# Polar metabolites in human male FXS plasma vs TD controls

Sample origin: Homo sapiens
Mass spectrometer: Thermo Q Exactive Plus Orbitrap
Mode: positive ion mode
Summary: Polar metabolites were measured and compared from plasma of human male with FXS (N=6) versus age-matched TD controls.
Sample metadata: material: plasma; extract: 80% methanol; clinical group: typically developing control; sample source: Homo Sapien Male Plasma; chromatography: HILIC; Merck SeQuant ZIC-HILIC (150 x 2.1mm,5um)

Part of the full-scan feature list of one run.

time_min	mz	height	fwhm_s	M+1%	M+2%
0.12	88.076	4.2e6	6	-	-
0.51	88.076	4.5e6	17	-	-
0.51	131.118	1.6e6	14	-	-
0.53	90.092	1.0e6	40	-	-
0.65	88.076	4.3e6	9	-	-
0.65	125.071	2.3e6	23	-	-
0.84	131.162	1.1e6	17	-	-
0.87	140.118	7.0e5	19	-	-
0.89	130.159	1.1e7	38	0	-
0.92	131.118	1.7e6	12	-	-
0.92	126.055	1.2e6	12	-	-
0.94	90.092	9.1e5	14	6	-
1.06	125.071	2.4e6	25	-	-
1.06	126.055	1.3e6	7	-	-
1.18	90.092	9.9e5	26	-	-
1.21	131.118	1.7e6	33	-	-
1.23	127.087	5.6e5	20	-	-
1.30	140.118	6.3e5	13	-	-
1.33	125.071	2.4e6	13	-	-
1.40	127.087	5.7e5	9	-	-
1.47	125.071	2.3e6	26	-	-
1.49	126.055	1.5e6	12	-	-
1.49	127.087	5.4e5	7	-	-
1.57	88.076	4.7e6	33	-	-
1.57	131.118	1.9e6	16	-	-
1.57	115.087	8.3e5	25	7	-
1.59	237.196	1.0e6	42	16	-
1.59	140.118	7.2e5	26	-	-
1.59	73.077	5.8e5	104	-	-
1.64	127.087	6.0e5	9	-	-
1.66	95.061	7.9e5	17	7	-
1.78	619.490	2.5e6	6	34	-
1.78	617.474	7.6e5	7	40	-
1.81	627.534	7.9e5	7	37	-
1.81	475.297	7.2e5	9	26	-
1.81	642.566	6.3e5	9	46	-
1.81	635.464	6.2e5	6	-	-
1.81	492.323	5.8e5	7	31	-
1.83	281.247	5.3e6	10	20	-
1.83	299.258	4.7e6	10	20	-
1.83	279.231	4.1e6	11	19	-
1.83	577.482	2.5e6	11	42	-
1.83	595.492	2.1e6	9	41	-
1.83	579.498	1.4e6	9	45	13
1.83	597.508	1.3e6	9	43	11
1.83	614.535	1.3e6	9	35	10
1.83	575.466	1.1e6	10	44	-
1.83	612.519	1.0e6	10	50	-
1.83	561.487	9.8e5	9	37	-
1.83	531.407	8.7e5	9	29	-
1.83	559.472	8.3e5	10	37	-
1.83	593.477	7.5e5	11	35	-
1.83	245.226	6.3e5	10	-	-
1.83	663.452	6.1e5	7	48	-
1.83	277.216	5.8e5	17	17	-
1.83	558.474	5.3e5	10	-	-
1.85	263.237	2.3e6	10	18	-
1.85	317.268	2.2e6	9	19	-
1.85	84.284	1.7e6	13	-	-
1.85	297.242	1.0e6	11	19	-
1.85	207.174	9.0e5	11	-	-
1.85	523.436	7.8e5	11	39	-
1.85	91.055	7.7e5	21	-	-
1.85	223.169	6.1e5	17	-	-
1.85	253.252	5.9e5	7	-	-
1.85	225.185	5.7e5	11	-	-
1.85	189.164	5.7e5	13	-	-
1.85	295.226	5.3e5	16	17	-
1.88	485.289	5.6e6	13	31	5
1.88	502.316	4.4e6	13	30	6
1.88	521.420	1.7e6	13	44	-
1.88	834.599	1.4e6	16	48	-
1.88	530.347	1.1e6	13	-	-
1.88	792.589	7.8e5	16	60	-
1.88	832.583	6.7e5	17	56	-
1.88	539.430	6.4e5	11	31	-
1.88	467.373	6.0e5	14	29	-
1.88	519.404	5.8e5	13	37	-
1.88	430.380	5.4e5	8	33	-
1.90	810.599	1.1e7	16	49	25
1.90	808.583	9.0e6	14	50	-
1.90	806.568	8.0e6	14	51	-
1.90	794.604	2.9e6	14	47	-
1.90	469.388	2.1e6	13	33	-
1.90	742.573	1.0e6	17	46	-
1.90	133.101	7.9e5	11	-	-
1.90	84.283	7.4e5	7	-	-
1.90	836.614	7.2e5	14	50	-
1.90	796.583	5.8e5	16	-	-
1.92	782.568	3.6e7	16	51	-
1.92	585.270	4.8e6	11	36	8
1.92	768.588	2.7e6	16	45	27
1.92	86.952	1.9e6	11	-	-
1.92	87.063	8.8e5	14	-	-
1.92	744.552	8.5e5	16	42	-
1.92	251.200	7.0e5	16	-	-
1.92	465.357	5.5e5	13	27	-
1.95	758.568	5.9e7	16	46	-
1.95	784.582	2.0e7	16	46	-
1.95	786.599	1.9e7	18	46	15
1.95	393.285	4.2e6	10	21	-
1.95	780.552	3.4e6	16	52	-
1.95	756.553	3.1e6	16	47	-
1.95	84.285	3.1e6	13	-	-
1.95	376.259	2.9e6	10	22	-
1.95	766.573	1.7e6	14	52	-
1.95	84.396	1.4e6	14	8	-
1.95	299.138	1.2e6	11	17	-
1.95	449.312	1.1e6	10	25	-
1.95	730.537	1.1e6	14	53	-
1.95	772.584	1.0e6	17	50	-
1.95	87.399	8.4e5	11	-	-
1.95	87.176	8.2e5	13	-	-
1.95	744.588	7.4e5	16	-	-
1.95	84.509	7.2e5	16	-	-
1.95	754.538	6.0e5	13	47	-
1.97	732.553	2.0e6	16	45	26
1.97	415.211	1.0e6	10	28	-
2.00	404.206	2.2e6	10	23	-
2.02	387.179	6.5e6	10	23	4
2.02	432.237	1.3e6	11	29	-
2.02	105.070	1.1e6	10	12	-
2.02	243.182	6.4e5	10	27	-
2.04	675.542	1.9e6	13	46	12
2.04	729.589	7.6e5	16	52	-
2.04	228.195	6.4e5	18	20	-
2.04	811.664	6.1e5	26	52	-
2.04	288.253	5.5e5	10	-	-
2.07	703.574	5.8e6	17	42	12
2.07	701.558	2.9e6	14	43	-
2.07	315.133	1.8e6	9	19	-
2.07	520.508	1.2e6	14	45	-
2.07	158.154	9.8e5	9	-	-
2.07	518.493	5.5e5	13	36	-
2.09	689.558	5.6e5	17	46	-
2.11	286.143	3.1e6	11	20	-
2.11	502.292	1.9e6	11	30	-
2.14	524.370	3.4e7	13	29	5
2.14	546.355	6.1e6	11	27	-
2.14	478.292	3.0e6	11	26	-
2.14	568.339	3.0e6	11	34	-
2.14	480.308	1.8e6	11	21	-
2.14	204.105	1.4e6	9	-	-
2.14	570.355	1.3e6	11	38	-
2.14	426.357	8.7e5	10	-	-
2.14	785.649	7.4e5	26	40	-
2.14	813.682	6.5e5	28	-	-
2.16	522.355	4.2e7	13	29	-
2.16	544.339	2.2e7	13	30	-
2.16	125.000	5.8e5	26	-	-
2.18	510.355	2.4e6	13	28	-
2.18	86.097	2.4e6	7	-	-
2.18	542.322	1.8e6	14	31	-
2.18	480.344	1.6e6	13	25	-
2.18	508.376	1.1e6	14	35	-
2.18	289.118	5.7e5	11	-	-
2.21	496.339	1.3e8	13	27	5
2.21	520.339	1.1e8	11	29	-
2.21	290.268	7.5e6	11	16	-
2.21	518.323	3.2e6	14	28	-
2.21	184.073	2.6e6	28	-	-
2.23	494.324	5.5e6	10	26	-
2.23	482.324	2.3e6	13	30	-
2.23	482.360	1.3e6	11	27	-
2.26	370.294	9.0e5	10	29	-
2.28	468.308	4.0e6	10	24	5
2.28	534.295	6.6e5	21	29	-
2.28	368.279	5.9e5	10	-	-
2.30	585.270	7.5e6	9	38	8
2.30	226.180	1.9e6	10	13	-
2.30	450.321	1.3e6	10	39	-
2.30	333.144	7.9e5	11	23	-
2.30	244.190	7.1e5	9	-	-
2.30	584.261	5.8e5	13	-	-
2.33	432.310	2.0e6	10	26	-
2.33	414.299	2.0e6	9	22	-
2.33	344.279	8.8e5	9	20	-
2.33	299.138	6.5e5	16	26	-
2.33	388.253	6.3e5	10	14	-
2.33	343.295	6.0e5	10	-	-
2.35	342.263	8.7e5	10	22	-
2.37	593.332	8.8e5	7	42	-
2.37	344.227	6.2e5	9	-	-
2.40	512.334	1.4e6	10	26	-
2.42	316.248	3.7e6	7	19	-
2.42	314.232	3.1e6	7	17	-
2.42	302.196	2.3e6	7	14	-
2.42	195.087	1.8e6	7	8	-
2.42	239.148	1.6e6	7	14	-
2.42	328.248	1.0e6	7	17	-
2.42	239.139	8.9e5	13	19	-
2.42	248.131	7.3e5	6	-	-
2.45	104.107	1.3e7	16	-	-
2.45	310.201	2.4e6	7	-	-
2.45	288.216	1.9e6	7	16	-
2.45	312.216	5.9e5	7	-	-
2.47	185.128	2.8e6	13	9	-
2.49	86.097	4.7e6	19	6	-
2.49	195.122	1.4e6	16	-	-
2.49	126.091	5.9e5	17	-	-
2.52	104.107	1.4e7	6	6	-
2.54	286.201	2.6e6	19	15	-
2.54	194.084	9.1e5	57	-	-
2.54	247.166	6.6e5	30	-	-
2.56	114.091	2.5e7	13	7	-
2.59	131.118	1.8e6	17	-	-
2.59	123.085	5.4e5	128	-	-
2.61	88.076	5.0e6	16	-	-
2.68	88.076	4.9e6	10	-	-
2.71	86.097	4.5e6	47	-	-
2.73	104.107	1.4e7	16	-	-
2.73	126.055	1.1e6	34	-	-
2.83	100.076	2.1e6	14	6	-
2.83	151.096	8.4e5	16	7	-
2.85	122.081	1.2e7	43	-	-
2.85	144.982	8.1e6	6	-	-
2.85	88.076	6.2e6	27	-	-
2.85	125.071	4.9e6	29	6	-
2.85	171.113	4.6e6	282	-	-
2.85	146.980	3.6e6	6	-	-
2.85	104.071	2.1e6	131	-	-
2.85	520.339	2.0e6	6	30	-
2.85	181.072	2.0e6	14	-	-
2.85	276.195	1.7e6	14	16	-
2.85	90.092	1.2e6	59	-	-
2.85	95.061	1.1e6	55	-	-
2.85	72.081	1.0e6	39	-	-
2.85	100.112	1.0e6	13	-	-
2.85	119.090	9.8e5	50	7	-
2.85	98.072	8.9e5	12	-	-
2.85	140.118	8.8e5	46	-	-
2.85	115.087	8.2e5	40	-	-
2.85	139.018	7.9e5	6	-	-
2.85	497.343	7.0e5	6	-	-
2.88	91.055	5.5e5	26	-	-
3.00	127.087	6.4e5	46	-	-
3.04	265.118	1.3e6	36	14	-
3.09	104.107	9.9e6	22	-	-
3.09	202.180	2.1e6	23	12	-
3.09	91.055	6.7e5	12	-	-
3.14	79.022	6.9e5	16	-	-
3.16	127.087	5.6e5	9	-	-
3.19	123.055	9.3e6	23	8	-
3.23	126.055	1.0e6	26	-	-
3.23	145.133	7.1e5	56	-	-
3.23	154.050	5.5e5	14	-	-
3.28	86.060	5.9e5	57	-	-
3.31	131.118	1.7e6	14	-	-
3.31	140.118	8.5e5	17	-	-
3.33	122.081	1.1e7	83	-	-
3.35	228.097	5.3e5	27	9	-
3.38	153.066	6.3e6	14	8	-
3.40	72.081	5.8e5	9	-	-
3.43	91.055	9.5e5	24	-	-
3.43	127.087	6.5e5	17	-	-
3.45	178.122	4.5e7	72	12	1
3.45	95.061	7.7e5	7	-	-
3.47	88.076	5.1e6	20	-	-
3.47	131.118	1.9e6	17	-	-
3.47	246.170	1.1e6	27	14	-
3.47	145.133	9.3e5	17	6	-
3.47	140.118	8.8e5	12	-	-
3.47	90.092	8.7e5	32	-	-
3.50	125.071	2.3e6	45	-	-
3.57	130.159	1.0e6	37	-	-
3.57	127.087	6.6e5	17	-	-
3.59	126.055	1.2e6	19	-	-
3.62	139.050	1.1e6	20	-	-
3.62	157.170	6.8e5	27	-	-
3.67	121.040	2.1e6	14	7	-
3.74	102.128	5.6e5	201	-	-
3.76	131.118	1.9e6	13	-	-
3.76	140.118	9.4e5	17	-	-
3.76	115.087	9.2e5	62	-	-
3.79	142.086	4.3e6	19	9	-
3.79	126.055	1.2e6	7	-	-
3.93	169.061	1.1e6	26	-	-
3.95	129.102	6.2e5	108	-	-
3.98	247.144	1.8e7	20	15	1
3.98	188.070	5.9e6	20	12	-
3.98	150.112	4.5e6	22	7	-
3.98	168.069	2.4e6	139	-	-
3.98	127.123	2.3e6	112	-	-
3.98	206.025	1.1e6	126	5	7
4.00	130.159	1.0e6	16	-	-
4.03	232.154	2.2e6	23	12	-
4.03	126.055	1.2e6	7	-	-
4.03	127.087	6.4e5	14	-	-
4.03	72.081	6.0e5	39	-	-
4.17	126.055	1.3e6	6	-	-
4.19	136.062	9.9e6	195	6	-
4.19	138.102	1.1e6	124	-	-
4.19	115.087	1.0e6	14	-	-
4.22	131.118	2.1e6	23	7	-
4.22	90.092	1.0e6	19	6	-
4.29	222.116	3.4e6	19	10	5
4.31	130.159	1.1e6	22	-	-
4.31	140.118	1.0e6	9	-	-
4.31	250.051	9.1e5	69	-	-
4.31	127.087	6.7e5	20	-	-
4.34	105.102	3.6e6	126	-	-
4.34	125.071	2.7e6	22	-	-
4.34	147.113	1.4e6	112	-	-
4.34	90.092	9.7e5	14	-	-
4.34	72.081	7.1e5	39	-	-
4.34	134.027	5.4e5	16	-	-
4.36	88.076	5.3e6	75	5	-
4.36	131.118	2.0e6	36	-	-
4.36	104.118	6.2e5	73	-	-
4.41	214.082	9.5e5	17	9	-
4.48	113.107	2.7e6	131	-	-
4.48	127.087	6.5e5	21	-	-
4.53	114.066	1.9e8	6	1	-
4.53	173.092	1.0e6	24	10	-
4.60	118.086	1.9e7	146	-	-
4.60	114.069	7.4e6	7	4	16
4.60	74.097	4.2e6	139	-	-
4.60	114.071	2.7e6	11	10	45
4.60	115.087	1.2e6	37	-	-
4.60	114.073	9.5e5	10	-	-
4.60	73.077	6.5e5	135	-	-
4.60	180.138	5.7e5	64	-	-
4.62	114.062	2.8e6	10	-	-
4.62	145.133	9.9e5	67	-	-
4.62	166.072	9.2e5	23	-	-
4.62	247.166	7.2e5	152	-	-
4.65	136.048	3.5e6	20	5	-
4.67	114.066	4.4e8	16	0	-
4.67	227.125	2.1e7	16	9	-
4.67	115.069	2.0e7	17	2	-
4.67	115.063	4.6e6	16	6	-
4.67	152.022	3.5e6	6	-	-
4.67	171.076	1.2e6	19	9	-
4.67	249.107	7.0e5	11	-	-
4.70	219.142	9.7e5	20	-	-
4.74	215.139	7.0e5	19	18	-
4.77	218.138	8.9e6	20	-	-
4.79	90.092	1.2e6	29	-	-
4.81	103.054	2.1e6	9	11	-
4.81	175.108	1.0e6	17	-	-
4.81	241.154	6.3e5	23	-	-
4.81	144.081	5.7e5	13	-	-
4.84	120.081	3.3e7	13	9	16
4.84	166.086	3.2e7	13	0	-
4.84	167.089	3.2e6	14	-	-
4.84	345.086	1.8e6	21	-	-
4.84	172.106	1.6e6	13	-	-
4.84	158.117	1.0e6	17	13	-
4.84	118.065	9.8e5	13	9	-
4.84	86.060	7.2e5	31	-	-
4.84	87.092	6.0e5	11	-	-
4.86	126.101	1.3e6	13	-	-
4.89	103.054	2.2e6	9	-	-
4.91	72.081	9.4e5	11	-	-
4.91	127.087	7.8e5	11	-	-
4.93	229.154	5.1e6	19	11	-
4.98	88.076	7.2e6	10	-	-
4.98	141.066	2.4e6	17	7	-
5.00	115.087	1.1e6	6	-	-
5.00	111.092	9.2e5	67	-	-
5.03	74.097	4.9e6	27	-	-
5.03	224.128	2.1e6	215	-	-
5.03	140.118	1.1e6	47	-	-
5.03	127.087	8.3e5	9	-	-
5.03	112.087	7.3e5	59	-	-
5.08	122.081	8.2e6	43	-	-
5.08	131.118	1.9e6	39	-	-
5.08	138.102	1.5e6	40	-	-
5.08	142.086	1.1e6	14	8	-
5.10	137.046	4.2e6	13	6	-
5.12	159.028	7.1e5	17	8	-
5.17	86.097	4.8e6	6	-	-
5.20	113.108	3.4e6	33	-	-
5.20	115.087	1.2e6	57	-	-
5.22	178.086	5.8e5	16	-	-
5.24	132.102	2.5e7	6	-	-
5.24	86.097	1.1e7	4	-	-
5.27	90.092	1.5e6	60	6	-
5.27	126.103	6.6e5	30	-	-
5.29	74.097	5.2e6	10	-	-
5.29	209.092	8.2e5	16	12	-
5.29	146.060	7.5e5	16	11	-
5.34	132.102	3.6e7	26	7	-
5.36	127.123	1.2e6	14	-	-
5.39	144.102	1.3e7	17	8	1
5.39	113.107	3.2e6	20	-	-
5.39	95.061	1.5e6	61	6	-
5.39	111.092	8.6e5	10	9	-
5.41	124.087	7.6e6	23	6	1
5.41	74.097	5.4e6	6	-	-
5.41	168.077	2.4e6	16	8	-
5.43	138.102	1.9e6	20	-	-
5.43	114.066	1.8e6	13	-	-
5.43	119.090	1.2e6	128	-	-
5.46	140.118	1.3e6	22	-	-
5.46	126.103	8.4e5	7	-	-
5.48	76.076	7.1e6	14	4	-
5.51	88.076	7.2e6	26	-	-
5.53	186.112	3.2e6	14	10	-
5.53	123.055	3.1e6	27	-	-
